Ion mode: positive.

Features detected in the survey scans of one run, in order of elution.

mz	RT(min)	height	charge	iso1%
447.187	5.12	2.3e1	-	-
177.061	5.12	1.3e1	-	-
142.963	5.12	1.0e1	-	-
145.935	5.12	8.1e0	-	-
595.162	5.13	3.9e1	-	-
594.270	5.14	2.9e1	-	-
102.094	5.14	2.4e1	-	-
159.964	5.14	9.7e0	-	-
157.996	5.15	1.1e1	-	-
171.994	5.15	9.1e0	-	-
110.019	5.16	1.4e1	-	-
639.193	5.17	3.5e1	-	-
601.188	5.19	1.5e1	-	-
111.980	5.19	1.3e1	-	-
139.991	5.19	9.5e0	-	-
143.959	5.19	6.1e0	-	-
433.121	5.20	3.3e1	-	-
351.085	5.21	8.1e0	-	-
137.986	5.21	7.8e0	-	-
114.977	5.23	1.1e1	-	-
112.970	5.24	8.1e0	-	-
115.973	5.25	1.0e1	-	-
100.515	5.26	9.2e0	-	-
625.195	5.26	8.1e0	-	-
130.969	5.27	3.8e1	-	-
1530.289	5.28	3.1e1	-	-
330.077	5.28	1.5e1	-	-
1043.175	5.28	1.2e1	-	-
631.104	5.28	1.2e1	-	-
876.131	5.28	6.1e0	-	-
1531.323	5.29	4.6e1	-	-
354.093	5.29	3.6e1	-	-
757.184	5.29	2.7e1	-	-
541.119	5.29	8.1e0	-	-
829.174	5.30	3.4e1	1	41
1533.280	5.30	1.4e1	-	-
955.261	5.31	3.9e1	-	-
546.060	5.31	1.1e1	-	-
1023.229	5.31	9.1e0	-	-
1042.124	5.32	6.2e0	-	-
201.016	5.33	1.6e1	-	-
169.987	5.34	1.0e1	-	-
845.206	5.34	1.7e1	-	-
801.217	5.34	1.6e1	-	-
128.955	5.35	4.0e1	-	-
112.959	5.35	5.4e0	-	-
155.022	5.36	7.8e0	-	-
139.992	5.37	7.1e0	-	-
128.952	5.39	3.6e1	-	-
114.976	5.39	1.0e1	-	-
130.970	5.39	3.7e1	-	-
114.971	5.40	9.9e0	-	-
110.016	5.41	1.6e1	-	-
126.970	5.42	6.1e0	-	-
149.027	5.42	4.1e0	-	-
520.234	5.43	2.2e1	-	-
149.023	5.44	1.1e1	-	-
186.967	5.45	3.1e1	-	-
110.021	5.45	1.5e1	-	-
171.993	5.45	9.1e0	-	-
112.019	5.46	1.8e1	-	-
115.969	5.46	1.1e1	-	-
112.517	5.46	5.1e0	-	-
139.023	5.47	5.1e0	-	-
112.959	5.47	5.1e0	-	-
186.959	5.50	2.4e1	-	-
331.093	5.50	3.3e1	-	-
514.142	5.52	2.2e1	-	-
771.213	5.52	2.0e1	-	-
963.273	5.52	1.2e1	-	-
177.061	5.53	1.9e1	-	-
112.020	5.54	1.6e1	-	-
100.511	5.54	1.3e1	-	-
159.970	5.54	1.1e1	-	-
717.203	5.54	7.1e0	-	-
715.197	5.55	2.7e1	-	-
111.022	5.56	4.6e1	-	-
139.962	5.56	9.1e0	-	-
114.976	5.56	6.1e0	-	-
801.227	5.57	3.8e1	-	-
169.984	5.57	9.1e0	-	-
130.010	5.57	6.1e0	-	-
129.963	5.57	5.1e0	-	-
130.972	5.58	3.4e1	-	-
186.958	5.58	2.5e1	-	-
102.015	5.58	6.1e0	-	-
127.974	5.58	5.1e0	-	-
184.987	5.59	8.2e0	-	-
236.159	5.61	5.1e0	-	-
720.222	5.63	2.7e1	-	-
110.025	5.63	1.3e1	-	-
185.983	5.63	1.2e1	-	-
111.525	5.64	6.9e0	-	-
599.312	5.65	4.1e1	-	-
113.018	5.65	4.4e0	-	-
145.937	5.67	9.1e0	-	-
142.969	5.68	1.1e1	-	-
112.018	5.69	2.5e1	-	-
102.095	5.69	2.5e1	-	-
147.980	5.69	4.1e0	-	-
567.174	5.70	3.8e1	-	-
515.259	5.70	7.1e0	-	-
111.519	5.70	6.8e0	-	-
201.012	5.71	2.0e1	-	-
140.962	5.71	5.1e0	-	-
111.020	5.73	4.4e1	-	-
102.015	5.73	5.8e0	-	-
771.212	5.75	3.6e1	-	-
772.227	5.75	1.8e1	-	-
430.017	5.75	5.1e0	-	-
117.936	5.77	1.1e1	-	-
128.956	5.78	4.4e1	-	-
201.008	5.78	2.1e1	-	-
171.997	5.79	1.0e1	-	-
156.969	5.79	6.1e0	-	-
137.991	5.79	4.8e0	-	-
115.965	5.80	1.6e1	-	-
581.110	5.81	8.1e0	-	-
130.970	5.82	3.7e1	-	-
182.987	5.83	1.8e1	-	-
112.019	5.84	1.9e1	-	-
111.988	5.84	1.4e1	-	-
143.964	5.84	1.2e1	-	-
169.979	5.84	1.1e1	-	-
185.991	5.85	1.5e1	-	-
158.007	5.85	1.2e1	-	-
112.966	5.85	7.1e0	-	-
149.952	5.87	5.7e0	-	-
121.035	5.89	1.5e1	-	-
139.044	5.89	2.8e1	-	-
171.148	5.90	9.1e0	-	-
236.937	5.90	7.1e0	-	-
250.993	5.90	6.1e0	-	-
102.019	5.90	5.1e0	-	-
201.009	5.92	1.7e1	-	-
114.978	5.92	7.5e0	-	-
112.962	5.93	8.3e0	-	-
112.016	5.94	2.5e1	-	-
171.995	5.94	1.2e1	-	-
151.953	5.94	5.1e0	-	-
115.968	5.95	1.5e1	-	-
689.212	5.96	6.1e0	-	-
1466.986	5.96	5.1e0	-	-
182.994	5.99	1.4e1	-	-
128.953	6.00	4.2e1	-	-
110.023	6.00	1.8e1	-	-
149.955	6.00	1.1e1	-	-
156.977	6.00	8.1e0	-	-
112.524	6.00	4.1e0	-	-
112.960	6.01	9.1e0	-	-
699.202	6.02	4.4e1	-	-
182.988	6.02	2.5e1	-	-
169.980	6.02	1.7e1	-	-
145.975	6.02	5.1e0	-	-
1461.599	6.03	2.3e1	-	-
145.943	6.03	1.1e1	-	-
110.019	6.04	1.4e1	-	-
140.952	6.04	4.3e0	-	-
186.963	6.05	3.5e1	-	-
143.961	6.05	1.2e1	-	-
201.011	6.06	1.9e1	-	-
115.972	6.06	1.7e1	-	-
159.970	6.06	1.0e1	-	-
659.201	6.07	2.9e1	-	-
130.971	6.11	3.7e1	-	-
331.083	6.11	9.1e0	-	-
201.012	6.12	2.3e1	-	-
113.014	6.12	7.1e0	-	-
100.512	6.15	1.6e1	-	-
182.986	6.16	2.3e1	-	-
155.003	6.16	3.3e1	-	-
149.958	6.16	6.1e0	-	-
112.965	6.18	1.2e1	-	-
139.970	6.18	8.1e0	-	-
171.998	6.18	7.1e0	-	-
155.998	6.18	5.1e0	-	-
126.963	6.21	6.1e0	-	-
557.159	6.22	3.1e1	-	-
177.055	6.22	7.1e0	-	-
112.521	6.22	5.8e0	-	-
176.984	6.22	4.1e0	-	-
557.168	6.22	2.8e1	-	-
115.968	6.23	1.5e1	-	-
100.511	6.23	1.5e1	-	-
102.011	6.23	7.1e0	-	-
201.016	6.24	2.5e1	-	-
158.005	6.24	1.4e1	-	-
111.524	6.24	1.3e1	-	-
145.934	6.25	9.1e0	-	-
102.095	6.27	2.3e1	-	-
113.018	6.27	7.0e0	-	-
139.027	6.27	4.1e0	-	-
112.016	6.27	2.2e1	-	-
689.208	6.27	1.8e1	-	-
153.009	6.27	6.1e0	-	-
107.069	6.28	5.1e0	-	-
197.156	6.29	1.4e1	-	-
180.149	6.29	5.1e0	-	-
111.987	6.30	1.7e1	-	-
433.149	6.30	7.3e0	-	-
